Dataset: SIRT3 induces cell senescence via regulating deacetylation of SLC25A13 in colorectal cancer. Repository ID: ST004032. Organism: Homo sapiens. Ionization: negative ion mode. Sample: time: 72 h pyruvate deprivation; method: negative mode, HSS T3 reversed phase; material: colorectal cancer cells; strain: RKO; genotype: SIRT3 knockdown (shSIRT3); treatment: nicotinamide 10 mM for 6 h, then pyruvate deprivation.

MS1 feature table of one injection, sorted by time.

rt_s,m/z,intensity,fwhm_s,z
692,844.5283,3.1e5,59,-
692,815.5535,2.9e5,73,-
692,315.2526,2.7e5,12,-
692,821.5663,2.5e5,64,-
692,789.5812,2.3e5,69,-
692,856.6022,2.0e5,35,-
692,86.2824,1.9e5,66,-
692,415.1620,1.8e5,10,-
693,524.2973,1.5e6,28,1
693,762.5254,8.4e5,64,1
693,772.5096,6.0e5,66,-
693,309.1693,3.1e5,6,-
693,91.0282,2.8e5,15,-
693,530.3229,2.3e5,23,-
693,299.2215,2.2e5,23,-
694,509.2862,2.1e6,74,-
694,287.2215,6.0e5,6,-
694,630.3692,4.9e5,4,-
694,722.4930,4.3e5,51,1
694,816.5713,3.8e5,82,-
694,872.5598,2.6e5,56,-
694,814.5936,1.7e5,39,-
695,831.5918,1.9e6,92,-
695,360.2741,1.5e6,5,1
695,746.4943,9.1e5,66,-
695,448.2451,4.9e5,6,-
695,466.3284,4.1e5,23,-
695,780.5626,2.4e5,56,-
695,299.2578,2.2e5,21,-
695,585.3012,1.9e5,17,-
696,594.3751,1.7e6,26,1
696,750.5243,1.3e6,80,1
696,791.5966,7.7e5,62,-
696,396.1591,5.9e5,20,-
696,853.5756,3.9e5,52,1
696,825.5447,3.6e5,45,-
696,499.3114,3.5e5,4,-
696,820.5653,2.9e5,75,-
696,818.5504,2.1e5,36,-
697,458.2044,1.7e6,6,1
